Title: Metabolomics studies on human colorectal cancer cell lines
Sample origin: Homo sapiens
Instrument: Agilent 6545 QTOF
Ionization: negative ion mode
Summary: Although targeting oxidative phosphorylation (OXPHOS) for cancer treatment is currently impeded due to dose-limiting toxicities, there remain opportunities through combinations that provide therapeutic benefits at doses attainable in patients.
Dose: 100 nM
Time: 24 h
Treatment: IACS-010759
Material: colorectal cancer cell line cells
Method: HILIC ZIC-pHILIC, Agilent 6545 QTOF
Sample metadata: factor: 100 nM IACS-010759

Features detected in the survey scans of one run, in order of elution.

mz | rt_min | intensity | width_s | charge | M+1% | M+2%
687.122 | 2.10 | 9.8e3 | 6 | - | - | -
325.047 | 2.10 | 9.5e3 | 5 | - | - | -
653.081 | 2.10 | 9.5e3 | 9 | - | - | -
707.600 | 2.10 | 9.5e3 | 5 | - | - | -
138.034 | 2.10 | 9.2e3 | 8 | - | - | -
251.031 | 2.10 | 9.0e3 | 16 | - | - | -
852.180 | 2.10 | 8.6e3 | 6 | - | - | -
344.062 | 2.10 | 8.3e3 | 7 | - | - | -
669.112 | 2.10 | 8.0e3 | 7 | - | - | -
233.039 | 2.10 | 7.5e3 | 12 | - | - | -
164.051 | 2.10 | 7.3e3 | 12 | - | - | -
317.033 | 2.10 | 7.2e3 | 6 | - | - | -
816.157 | 2.10 | 6.6e3 | 9 | - | - | -
726.607 | 2.10 | 6.5e3 | 4 | - | - | -
725.609 | 2.10 | 6.5e3 | 4 | - | - | -
346.119 | 2.10 | 6.3e3 | 5 | - | - | -
477.401 | 2.10 | 5.9e3 | 5 | - | - | -
553.579 | 2.10 | 5.5e3 | 5 | 2 | 78 | -
376.030 | 2.10 | 5.3e3 | 11 | - | - | -
483.402 | 2.10 | 5.2e3 | 5 | - | - | -
808.145 | 2.10 | 5.0e3 | 5 | 2 | 85 | -
281.056 | 2.10 | 5.0e3 | 6 | - | - | -
165.036 | 2.10 | 4.7e3 | 13 | - | - | -
395.079 | 2.10 | 4.6e3 | 9 | - | - | -
271.072 | 2.10 | 4.5e3 | 7 | - | - | -
121.043 | 2.10 | 3.9e3 | 13 | - | - | -
562.586 | 2.10 | 3.4e3 | 4 | 2 | 74 | -
689.115 | 2.10 | 3.3e3 | 6 | - | - | -
445.069 | 2.10 | 3.3e3 | 3 | - | - | -
124.988 | 2.10 | 3.2e3 | 5 | - | - | -
590.092 | 2.10 | 2.7e3 | 5 | - | - | -
134.024 | 2.10 | 2.6e3 | 9 | - | - | -
360.035 | 2.10 | 2.6e3 | 13 | - | - | -
720.170 | 2.10 | 2.2e3 | 5 | - | - | -
208.025 | 2.11 | 8.7e3 | 13 | - | - | -
405.075 | 2.11 | 7.7e3 | 5 | 1 | 36 | -
525.578 | 2.11 | 7.6e3 | 6 | - | - | -
471.724 | 2.11 | 7.3e3 | 5 | - | - | -
208.042 | 2.11 | 5.7e3 | 12 | - | - | -
478.394 | 2.11 | 5.4e3 | 6 | - | - | -
449.062 | 2.11 | 5.2e3 | 9 | - | - | -
467.070 | 2.11 | 4.4e3 | 8 | - | - | -
295.037 | 2.11 | 3.8e3 | 3 | - | - | -
326.555 | 2.11 | 3.7e3 | 4 | - | - | -
158.009 | 2.11 | 3.6e3 | 12 | - | - | -
456.082 | 2.11 | 2.9e3 | 16 | - | - | -
281.003 | 2.11 | 2.8e3 | 3 | - | - | -
224.020 | 2.13 | 9.1e3 | 13 | - | - | -
372.120 | 2.13 | 7.5e3 | 8 | - | - | -
225.012 | 2.13 | 6.2e3 | 7 | - | - | -
224.038 | 2.13 | 5.8e3 | 14 | - | - | -
298.056 | 2.13 | 5.3e3 | 7 | - | - | -
326.538 | 2.13 | 4.8e3 | 6 | - | - | -
611.086 | 2.13 | 3.9e3 | 6 | - | - | -
190.998 | 2.13 | 2.8e3 | 7 | - | - | -
94.005 | 2.13 | 2.2e3 | 40 | - | - | -
1007.001 | 2.14 | 2.8e3 | 57 | - | - | -
268.010 | 2.15 | 9.3e3 | 16 | - | - | -
268.029 | 2.15 | 4.8e3 | 16 | - | - | -
139.999 | 2.15 | 2.8e3 | 26 | - | - | -
180.030 | 2.16 | 2.9e3 | 8 | - | - | -
240.015 | 2.16 | 2.1e3 | 17 | - | - | -
241.004 | 2.17 | 2.8e3 | 4 | - | - | -
240.999 | 2.20 | 3.3e3 | 9 | - | - | -
471.966 | 2.22 | 2.9e3 | 9 | - | - | -
335.041 | 2.23 | 3.1e3 | 7 | - | - | -
209.009 | 2.23 | 3.0e3 | 20 | - | - | -
483.406 | 2.23 | 2.3e3 | 7 | - | - | -
282.061 | 2.24 | 2.5e3 | 9 | - | - | -
326.531 | 2.24 | 2.3e3 | 7 | - | - | -
139.003 | 2.24 | 2.2e3 | 3 | - | - | -
239.158 | 2.25 | 2.2e3 | 49 | - | - | -
618.067 | 2.25 | 2.1e3 | 5 | - | - | -
344.062 | 2.27 | 5.5e3 | 7 | - | - | -
507.560 | 2.27 | 4.3e3 | 9 | - | - | -
330.979 | 2.27 | 3.8e3 | 18 | - | - | -
420.078 | 2.27 | 2.2e3 | 11 | - | - | -
250.975 | 2.28 | 2.6e3 | 12 | - | - | -
599.624 | 2.30 | 2.3e3 | 7 | - | - | -
644.986 | 2.31 | 2.1e3 | 11 | - | - | -
560.900 | 2.35 | 6.7e3 | 31 | - | - | -
603.986 | 2.36 | 2.7e3 | 5 | - | - | -
231.004 | 2.39 | 4.2e3 | 51 | - | - | -
247.464 | 2.39 | 4.1e3 | 6 | - | - | -
828.989 | 2.40 | 3.2e3 | 76 | - | - | -
225.004 | 2.40 | 2.9e3 | 5 | - | - | -
191.019 | 2.43 | 2.6e3 | 3 | - | - | -
352.097 | 2.44 | 4.2e3 | 19 | - | - | -
444.995 | 2.44 | 3.1e3 | 16 | - | - | -
331.001 | 2.44 | 2.3e3 | 19 | - | - | -
498.978 | 2.45 | 2.9e3 | 7 | - | - | -
603.986 | 2.45 | 2.6e3 | 5 | - | - | -
174.024 | 2.45 | 2.4e3 | 24 | - | - | -
544.991 | 2.46 | 2.8e3 | 16 | - | - | -
166.054 | 2.48 | 4.0e3 | 59 | - | - | -
391.114 | 2.49 | 2.1e3 | 31 | - | - | -
807.990 | 2.50 | 3.1e3 | 76 | - | - | -
135.985 | 2.50 | 2.8e3 | 65 | - | - | -
247.459 | 2.52 | 4.1e3 | 12 | - | - | -
208.991 | 2.53 | 4.6e3 | 57 | - | - | -
471.966 | 2.54 | 4.5e3 | 34 | - | - | -
132.923 | 2.57 | 3.0e3 | 26 | - | - | -
198.954 | 2.57 | 2.1e3 | 45 | - | - | -
175.020 | 2.58 | 3.2e3 | 47 | - | - | -
115.920 | 2.58 | 2.8e3 | 57 | - | - | -
224.022 | 2.58 | 2.7e3 | 10 | - | - | -
693.971 | 2.58 | 2.2e3 | 68 | - | - | -
129.021 | 2.60 | 3.3e3 | 46 | - | - | -
209.008 | 2.60 | 2.6e3 | 40 | - | - | -
250.977 | 2.61 | 3.0e3 | 17 | - | - | -
251.000 | 2.63 | 2.2e3 | 16 | - | - | -
164.984 | 2.64 | 7.8e3 | 53 | - | - | -
247.458 | 2.64 | 4.3e3 | 5 | - | - | -
105.017 | 2.64 | 3.6e3 | 45 | - | - | -
217.000 | 2.66 | 2.2e3 | 42 | - | - | -
471.942 | 2.68 | 9.0e3 | 52 | - | - | -
498.953 | 2.68 | 6.8e3 | 44 | - | - | -
122.967 | 2.68 | 4.2e3 | 48 | - | - | -
581.957 | 2.68 | 2.2e3 | 66 | - | - | -
352.098 | 2.70 | 5.4e3 | 16 | - | - | -
163.988 | 2.70 | 4.2e3 | 52 | - | - | -
498.977 | 2.70 | 3.5e3 | 7 | - | - | -
603.986 | 2.70 | 2.5e3 | 10 | - | - | -
544.991 | 2.72 | 2.6e3 | 15 | - | - | -
188.939 | 2.72 | 2.2e3 | 42 | - | - | -
87.018 | 2.73 | 5.2e3 | 48 | - | - | -
433.091 | 2.73 | 2.3e3 | 30 | - | - | -
444.996 | 2.75 | 3.0e3 | 8 | - | - | -
352.076 | 2.78 | 1.0e4 | 50 | - | - | -
418.099 | 2.78 | 7.3e3 | 5 | - | - | -
218.993 | 2.79 | 9.5e3 | 45 | - | - | -
233.038 | 2.79 | 2.5e3 | 20 | - | - | -
60.994 | 2.80 | 2.2e3 | 41 | - | - | -
251.030 | 2.81 | 3.3e3 | 24 | - | - | -
469.945 | 2.81 | 2.9e3 | 66 | - | - | -
295.002 | 2.82 | 2.5e3 | 27 | - | - | -
130.031 | 2.84 | 4.9e3 | 43 | - | - | -
217.997 | 2.85 | 7.5e3 | 41 | - | - | -
138.941 | 2.85 | 2.1e3 | 34 | - | - | -
219.011 | 2.86 | 5.1e3 | 47 | - | - | -
141.924 | 2.86 | 3.3e3 | 70 | - | - | -
616.090 | 2.86 | 2.2e3 | 9 | - | - | -
245.918 | 2.86 | 2.1e3 | 63 | - | - | -
250.978 | 2.87 | 2.5e3 | 14 | - | - | -
247.458 | 2.88 | 4.2e3 | 10 | - | - | -
131.028 | 2.90 | 6.6e3 | 46 | - | - | -
434.123 | 2.90 | 3.9e3 | 5 | - | - | -
87.007 | 2.92 | 8.3e3 | 48 | - | - | -
416.111 | 2.93 | 4.2e3 | 14 | - | - | -
174.024 | 2.93 | 3.0e3 | 28 | - | - | -
165.000 | 2.94 | 4.1e3 | 31 | - | - | -
218.014 | 2.95 | 5.0e3 | 43 | - | - | -
498.978 | 2.95 | 3.5e3 | 5 | - | - | -
353.079 | 2.95 | 2.9e3 | 43 | - | - | -
166.070 | 2.96 | 2.3e3 | 53 | - | - | -
207.995 | 3.01 | 3.5e3 | 56 | - | - | -
86.011 | 3.02 | 1.0e4 | 68 | - | - | -
560.899 | 3.03 | 6.3e3 | 21 | - | - | -
594.989 | 3.03 | 2.3e3 | 11 | - | - | -
126.905 | 3.04 | 6.9e3 | 52 | - | - | -
208.024 | 3.04 | 3.7e3 | 11 | - | - | -
938.004 | 3.04 | 3.3e3 | 76 | - | - | -
191.017 | 3.04 | 2.8e3 | 11 | - | - | -
451.081 | 3.04 | 2.2e3 | 3 | - | - | -
373.104 | 3.05 | 3.7e3 | 9 | - | - | -
126.919 | 3.05 | 3.3e3 | 52 | - | - | -
329.114 | 3.07 | 3.7e3 | 18 | - | - | -
783.501 | 3.07 | 2.5e3 | 5 | - | - | -
977.559 | 3.07 | 2.3e3 | 7 | - | - | -
389.100 | 3.07 | 2.2e3 | 12 | - | - | -
795.527 | 3.10 | 8.5e3 | 8 | - | - | -
394.997 | 3.10 | 4.5e3 | 70 | - | - | -
188.035 | 3.10 | 3.0e3 | 11 | - | - | -
907.538 | 3.10 | 2.7e3 | 6 | - | - | -
780.522 | 3.11 | 8.5e3 | 7 | 1 | 44 | -
812.543 | 3.11 | 8.2e3 | 28 | - | - | -
902.600 | 3.11 | 4.1e3 | 11 | 1 | 57 | -
891.618 | 3.11 | 3.5e3 | 7 | 1 | 89 | -
810.527 | 3.12 | 7.5e3 | 20 | 1 | 58 | -
444.996 | 3.12 | 4.5e3 | 20 | - | - | -
494.993 | 3.13 | 4.4e3 | 7 | - | - | -
544.992 | 3.13 | 3.8e3 | 5 | - | - | -
817.506 | 3.13 | 3.2e3 | 5 | - | - | -
871.553 | 3.13 | 2.5e3 | 4 | - | - | -
1171.977 | 3.13 | 2.2e3 | 69 | - | - | -
857.517 | 3.14 | 8.5e3 | 22 | - | - | -
910.551 | 3.14 | 6.3e3 | 18 | - | - | -
890.609 | 3.14 | 6.2e3 | 7 | - | - | -
777.499 | 3.14 | 2.4e3 | 7 | - | - | -
841.504 | 3.15 | 2.7e3 | 11 | - | - | -
111.000 | 3.15 | 2.5e3 | 43 | - | - | -
713.491 | 3.16 | 2.6e3 | 7 | - | - | -
911.562 | 3.17 | 8.2e3 | 20 | 1 | 50 | -
867.531 | 3.17 | 6.7e3 | 23 | - | - | -
838.549 | 3.17 | 5.0e3 | 24 | - | - | -
536.284 | 3.17 | 2.6e3 | 10 | - | - | -
769.497 | 3.17 | 2.3e3 | 11 | - | - | -
877.572 | 3.17 | 2.2e3 | 15 | - | - | -
873.550 | 3.17 | 2.2e3 | 7 | - | - | -
875.556 | 3.17 | 2.1e3 | 11 | - | - | -
